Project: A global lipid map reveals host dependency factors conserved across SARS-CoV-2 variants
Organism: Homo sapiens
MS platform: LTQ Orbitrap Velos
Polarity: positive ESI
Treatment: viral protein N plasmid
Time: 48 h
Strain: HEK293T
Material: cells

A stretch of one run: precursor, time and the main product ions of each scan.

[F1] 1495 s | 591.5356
Vs 70-100%: 574.397. M 10-30%: 563.629,573.515. W 0-10%: 251.252,265.311,266.265,321.400,322.313,336.239,448.331,533.565,535.377,555.488,572.598.

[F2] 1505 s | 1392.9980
Vs 70-100%: 818.369,871.685,1024.692. S 30-70%: 547.401,851.435,853.348,872.521,1337.191,1340.912,1375.145. M 10-30%: 825.728,846.439. W 0-10%: 817.500.

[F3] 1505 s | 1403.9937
Vs 70-100%: 807.351. S 30-70%: 826.477,1387.243. M 10-30%: 549.629,827.189,831.030,1342.401,1343.900.

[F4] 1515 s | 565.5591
Vs 70-100%: 309.260. S 30-70%: 155.142,169.144,183.191,239.249,253.240,291.344,297.301. M 10-30%: 113.118,127.112,141.106,211.221,257.248,281.329. W 0-10%: 123.106,137.150,151.121,165.136,225.206,325.372,327.379,547.655.

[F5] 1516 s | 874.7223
Vs 70-100%: 184.010. M 10-30%: 185.012. W 0-10%: 185.983,506.289,831.698.

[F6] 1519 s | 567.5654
Vs 70-100%: 155.164,291.324,297.366. S 30-70%: 114.148,123.101,128.169,156.189,194.203,199.114,212.270,241.235,549.329. M 10-30%: 124.145,138.115,185.157,211.263,325.335,395.362,429.456,507.531,548.541.

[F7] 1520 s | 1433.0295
Vs 70-100%: 853.356,858.436,872.508. S 30-70%: 576.619,609.520,839.341,844.599,1153.770,1376.031,1387.291. M 10-30%: 281.190,296.953,548.478,584.485,840.480,849.472,857.422,870.369,1021.884,1179.336,1189.862,1389.843.

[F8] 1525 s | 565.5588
Vs 70-100%: 309.218. S 30-70%: 141.161,169.192,253.170,291.327,297.366. M 10-30%: 127.125,165.150. W 0-10%: 211.245,221.237,225.262,310.307,325.363,547.435.

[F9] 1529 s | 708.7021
Vs 70-100%: 632.687. S 30-70%: 650.624. M 10-30%: 579.341,584.355,690.765,691.720. W 0-10%: 292.192,323.308,367.388,405.386,470.448,526.340,530.748,582.506,638.601.

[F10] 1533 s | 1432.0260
Vs 70-100%: 589.673. S 30-70%: 837.482,854.659,867.297,871.497,897.504,1100.300,1107.815. M 10-30%: 306.044,606.757,820.561,831.535,841.695,849.657,850.771,853.770,856.919,885.578,1049.837,1396.066. W 0-10%: 1372.936,1394.180.

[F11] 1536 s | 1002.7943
Vs 70-100%: 738.512,983.816,984.747. S 30-70%: 504.311,985.775. M 10-30%: 400.359,451.399,605.635,656.628,657.721,658.802,720.635,748.676,766.536,819.817,869.846,870.660,911.679,920.734,935.035,942.953. W 0-10%: 912.628.

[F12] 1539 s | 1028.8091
Vs 70-100%: 764.559. S 30-70%: 504.462,746.544,968.744,969.724. M 10-30%: 522.403,845.828,946.586,982.809,998.974,1010.977. W 0-10%: 638.319,648.519,660.310,728.467,844.886,909.938,942.177,943.434,960.884,967.337,1013.604.

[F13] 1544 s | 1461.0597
Vs 70-100%: 885.487,886.377. S 30-70%: 853.585,854.404,871.476,872.416. M 10-30%: 589.551,840.508,857.496,858.517,867.428,868.372,893.728,897.503,899.443,900.563,1178.696,1190.848,1443.121. W 0-10%: 717.668,861.643,882.461.

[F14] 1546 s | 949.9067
Vs 70-100%: 399.361,605.602. M 10-30%: 338.308. W 0-10%: 268.302,949.908.

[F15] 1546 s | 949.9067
Vs 70-100%: 605.670. S 30-70%: 606.302. W 0-10%: 268.309.

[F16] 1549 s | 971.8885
Vs 70-100%: 939.961. S 30-70%: 940.939. W 0-10%: 634.681,840.999,895.967,953.935,955.075.

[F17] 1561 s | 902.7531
Vs 70-100%: 184.015. M 10-30%: 185.030,441.291,506.312,599.292,620.617,621.384,859.624. W 0-10%: 186.049,484.375,555.586,638.593,884.210.

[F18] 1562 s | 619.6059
Vs 70-100%: 363.385. S 30-70%: 225.276,281.269,345.378,379.399,601.641. M 10-30%: 135.135,137.146,155.106,165.178,169.161,253.234,263.320,289.320,291.298,303.355,321.347,351.386,377.458,559.437,583.644,600.897.

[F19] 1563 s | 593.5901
Vs 70-100%: 281.144. S 30-70%: 155.119,169.032,225.232,309.358. M 10-30%: 127.113,141.161,197.189,211.233,253.270,263.313,295.217,297.335,319.320,325.378. W 0-10%: 113.142,137.160,165.191,291.359,313.367,327.330,575.561.

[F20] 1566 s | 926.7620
Vs 70-100%: 926.776. S 30-70%: 867.723. M 10-30%: 644.630,674.618,866.786,868.723,908.162,908.870. W 0-10%: 476.303,615.792,643.649,653.526,662.564,672.637,673.505,690.558,721.774,743.731,755.628,849.141,882.833,883.624.

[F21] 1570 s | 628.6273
Vs 70-100%: 610.649,611.490. S 30-70%: 341.377,377.380,593.716. M 10-30%: 340.237,342.422,345.291,355.276,381.005,383.401,411.409,415.302,467.534,509.464,513.279,556.950,558.668,568.328,570.510,596.373,610.030.

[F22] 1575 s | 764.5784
Vs 70-100%: 102.128. S 30-70%: 493.429,746.545. M 10-30%: 184.075,465.397,467.413,519.442,521.459,547.473,549.497,764.568. W 0-10%: 198.242,211.207,234.178,237.223,347.883,366.349,368.677,385.045,501.311,592.711,723.405.

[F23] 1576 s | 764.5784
Vs 70-100%: 493.446. S 30-70%: 465.399,521.492,745.683,746.613. M 10-30%: 467.501,491.504,519.471,547.546,549.453,575.504,747.649. W 0-10%: 184.052,507.584,577.527,603.571,623.703,640.675,705.702,706.614,729.676,748.534.

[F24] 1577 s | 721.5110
Vs 70-100%: 184.075. M 10-30%: 185.078,437.211. W 0-10%: 144.947,176.797,226.865,242.867,305.887,324.705,468.296,480.203,490.417,511.085,562.890,596.610,665.539,669.435,686.961.

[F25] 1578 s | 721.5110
Vs 70-100%: 184.003. S 30-70%: 397.401,437.358,595.452,623.638,661.681,663.386,702.914,703.786. M 10-30%: 366.362,465.339,567.284,575.588,597.652,639.593,650.350. W 0-10%: 185.030,338.411,628.652,636.487,665.752,698.890.

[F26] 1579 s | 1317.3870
Vs 70-100%: 1216.131,1300.526. S 30-70%: 563.362,687.041,743.368,1062.580,1063.539,1245.884,1275.290,1283.462. M 10-30%: 669.454,683.559,1218.307. W 0-10%: 686.092,1273.084.

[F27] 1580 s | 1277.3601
Vs 70-100%: 355.090,356.100,429.124. S 30-70%: 281.033,341.063,430.121,431.167,504.219. M 10-30%: 267.106,282.066,295.129,325.054,342.053,357.141,415.138,503.221,505.208,1245.098,1260.272,1261.115. W 0-10%: 416.108,1242.335.

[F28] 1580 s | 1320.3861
Vs 70-100%: 687.328,1232.279. S 30-70%: 886.200,997.764,1013.651,1258.442,1280.127,1302.437. M 10-30%: 749.143,761.776,1063.611,1194.602,1290.860.

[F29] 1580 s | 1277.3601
Vs 70-100%: 355.060,429.098. S 30-70%: 281.106,341.087,356.059,430.152,503.256,504.185. M 10-30%: 265.054,266.999,325.025,326.999,342.060,415.130,1022.035,1241.800,1244.158. W 0-10%: 281.991,326.210,502.583,1224.108,1260.043.

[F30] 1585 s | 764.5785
Vs 70-100%: 746.616. S 30-70%: 493.418,745.567. M 10-30%: 495.585,521.492,547.613,549.564. W 0-10%: 395.239,465.537,491.344,497.524,507.606,519.529,575.773,623.664,663.410,679.457,682.428,701.613,704.760,729.720,747.697.

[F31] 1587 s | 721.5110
Vs 70-100%: 184.074. M 10-30%: 185.077,437.208. W 0-10%: 142.948,202.854,225.042,250.160,271.868,314.787,319.790,321.262,357.098,358.361,384.802,398.472,480.185,506.345,606.780,682.604.

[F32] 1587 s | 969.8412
Vs 70-100%: 184.074. W 0-10%: 119.999,121.879,131.931,155.128,181.097,467.017,470.891,475.813,478.309,479.134,502.510,523.157,563.283,577.364,664.672,756.684,797.032,947.906,956.853,962.686.

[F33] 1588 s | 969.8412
Vs 70-100%: 685.516. M 10-30%: 909.742,951.610. W 0-10%: 887.586,910.931,911.825.

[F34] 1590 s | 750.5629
Vs 70-100%: 626.560,707.636,732.733. S 30-70%: 364.304,494.593,663.458,692.544. M 10-30%: 184.059,359.243,387.395,390.372,392.335,507.297,522.605,609.649,652.394,668.424,701.482,706.721,708.629,715.389,733.599.

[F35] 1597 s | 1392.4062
Vs 70-100%: 809.609,1136.209,1375.127. S 30-70%: 765.302,793.877,1029.705,1107.944,1257.792,1290.793,1331.729,1359.614,1374.527. M 10-30%: 803.556,917.766,951.777,976.766,1028.823,1078.091,1126.644,1339.267,1356.156,1373.584.

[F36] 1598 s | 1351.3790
Vs 70-100%: 1334.120,1334.982. S 30-70%: 751.413,1003.867,1143.816. M 10-30%: 340.983,401.978,739.761,1002.521,1267.046,1292.380,1293.596,1301.973,1307.125,1312.942. W 0-10%: 325.830,1095.807,1303.196.

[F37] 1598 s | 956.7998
Vs 70-100%: 938.963. S 30-70%: 657.585,658.619,692.659,702.655,874.606,896.714,898.753,910.871,939.935. M 10-30%: 478.124,505.308,506.315,644.476,673.644,700.450,718.399,719.653,894.135,897.841,913.827,938.248.

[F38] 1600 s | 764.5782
Vs 70-100%: 704.608. S 30-70%: 746.619. M 10-30%: 493.413,703.706,705.555,706.617,721.632,745.576,747.772. W 0-10%: 184.146,519.523,521.513,523.578,551.572,578.618,622.505,623.600,640.706,647.992,648.723,663.547,682.706.

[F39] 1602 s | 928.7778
Vs 70-100%: 910.706. S 30-70%: 504.328,664.591. M 10-30%: 496.428,627.616,643.621,646.555,868.586,911.803. W 0-10%: 324.183,621.743,644.703,645.655,671.879,672.602,690.640,745.929,796.709,852.991,869.881,884.680,919.284.

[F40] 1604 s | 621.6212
Vs 70-100%: 281.194,309.282. S 30-70%: 141.041,155.184,169.140,183.214,225.217,291.341,347.374,353.428,381.446. M 10-30%: 113.062,127.161,193.223,197.135,239.273,253.245,297.310,338.372,603.650. W 0-10%: 137.075,323.301.

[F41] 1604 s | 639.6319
Vs 70-100%: 621.607. M 10-30%: 283.352,284.353,311.371,330.354,338.293,340.324,579.494,581.605,620.947,622.684. W 0-10%: 285.324,310.376,394.164,429.238,489.110,493.486,499.364,509.901,554.152,558.226,573.531.

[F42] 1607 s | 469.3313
Vs 70-100%: 329.220. M 10-30%: 411.309. W 0-10%: 171.053,211.201,227.160,387.407,409.318,451.361,452.525.

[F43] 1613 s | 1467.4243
Vs 70-100%: 875.484. M 10-30%: 707.799,847.364,876.715,878.108,1103.305,1191.674,1213.908,1449.197. W 0-10%: 599.168,603.612,604.736,794.945,832.365,857.376,863.685,865.592,903.561,1105.828,1409.403,1427.301,1450.456.

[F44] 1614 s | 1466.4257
Vs 70-100%: 589.524,863.578,874.538,877.656,889.527,1449.300. S 30-70%: 865.563,1210.928,1376.973. M 10-30%: 580.478,603.767,742.923,846.324,857.550,859.072,1130.035,1184.716,1280.503,1299.161,1333.305,1406.137,1448.200.

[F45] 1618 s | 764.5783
Vs 70-100%: 746.602. S 30-70%: 623.612,706.086,745.618. M 10-30%: 493.568,508.891,536.403,659.798,662.761,663.509,679.673,704.235,721.567,747.637,748.547. W 0-10%: 380.328,519.541,547.474,682.324,696.331,727.990,733.008.

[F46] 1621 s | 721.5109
Vs 70-100%: 184.078,437.240,703.837. S 30-70%: 581.118,597.648,661.619,663.582,703.087. M 10-30%: 367.389,397.408,411.353,413.322,414.466,415.205,440.105,465.124,485.555,549.488,605.410,623.598,636.575,638.890.

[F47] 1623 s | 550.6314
Vs 70-100%: 550.632. W 0-10%: 549.527,549.614,550.468,550.542,550.782.

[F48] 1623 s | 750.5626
Vs 70-100%: 626.630,690.558,707.558. S 30-70%: 184.015,364.255,390.328,663.520,692.397,731.696,732.727. M 10-30%: 387.281,392.241,433.401,583.566,607.655,609.646,665.576,682.274,689.584,706.829,722.345,733.936.

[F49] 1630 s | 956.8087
Vs 70-100%: 718.704. S 30-70%: 478.462,657.700,658.564,700.695,898.675,938.926. M 10-30%: 496.315,524.435,644.574,671.756,672.717,676.745,773.811,896.833,910.821. W 0-10%: 628.611,629.827,656.747,914.122,915.150,954.694.

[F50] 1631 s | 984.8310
Vs 70-100%: 506.331,938.841,941.841,966.901. S 30-70%: 505.425,702.313,703.440,719.711,720.628,730.809,731.623,732.802,924.806,926.824,965.975. M 10-30%: 478.247,605.641,629.495,718.864,728.707,860.872,926.001.

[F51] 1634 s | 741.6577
Vs 70-100%: 741.649. S 30-70%: 723.751. M 10-30%: 682.565. W 0-10%: 364.290,373.739,410.143,440.088,442.423,482.221,489.555,524.434,600.584,619.456,620.727,621.681,659.454,681.539,684.538,698.454,699.490,724.475,725.102.

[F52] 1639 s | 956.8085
Vs 70-100%: 718.711. S 30-70%: 478.385,496.435,504.447,657.693,658.697,672.889,692.771,773.848,896.891,938.592. M 10-30%: 506.515,575.549,598.517,671.761,673.623,674.783,700.498,746.720,815.863,897.732,939.563.

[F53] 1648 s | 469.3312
Vs 70-100%: 329.133. S 30-70%: 469.338. M 10-30%: 451.289. W 0-10%: 311.210,352.179,387.141,409.273,411.182,452.314.

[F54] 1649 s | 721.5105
Vs 70-100%: 184.072. S 30-70%: 382.404,437.287,663.305,702.725,703.621,704.654. M 10-30%: 185.074,397.274,454.363,464.214,465.218,521.475,539.326,548.361,597.548,623.575,636.386,639.068,647.563,660.658,661.688.

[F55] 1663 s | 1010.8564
Vs 70-100%: 1010.848. S 30-70%: 746.612. M 10-30%: 504.378,728.677,827.847,950.870,952.793. W 0-10%: 522.528,701.810,718.425,754.522,772.760,826.932,852.933,869.000,907.995,922.822,950.096,951.835,992.288,993.053,994.086.

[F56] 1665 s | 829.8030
Vs 70-100%: 570.959. S 30-70%: 524.510. M 10-30%: 523.587,525.301,572.173. W 0-10%: 569.617,812.844.

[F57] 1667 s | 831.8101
Vs 70-100%: 571.554,572.557. S 30-70%: 524.478,525.481. M 10-30%: 523.475,570.551. W 0-10%: 95.086,225.223,226.226,272.298,273.301.

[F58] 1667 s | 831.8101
Vs 70-100%: 571.608,572.577. S 30-70%: 570.571. M 10-30%: 524.515,525.511. W 0-10%: 523.533,813.731,814.879.

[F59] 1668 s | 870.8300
Vs 70-100%: 575.665,699.836,802.898,812.738,853.047. S 30-70%: 260.293,523.647,525.336,535.800,541.632,551.567,564.093,591.725,597.841,613.677,628.761,787.774,795.027,824.648,828.840,844.003,853.721.

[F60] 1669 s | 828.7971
Vs 70-100%: 569.863. M 10-30%: 523.535,545.554,571.562,599.578. W 0-10%: 546.535,549.575,568.859,572.544,573.552,600.568.
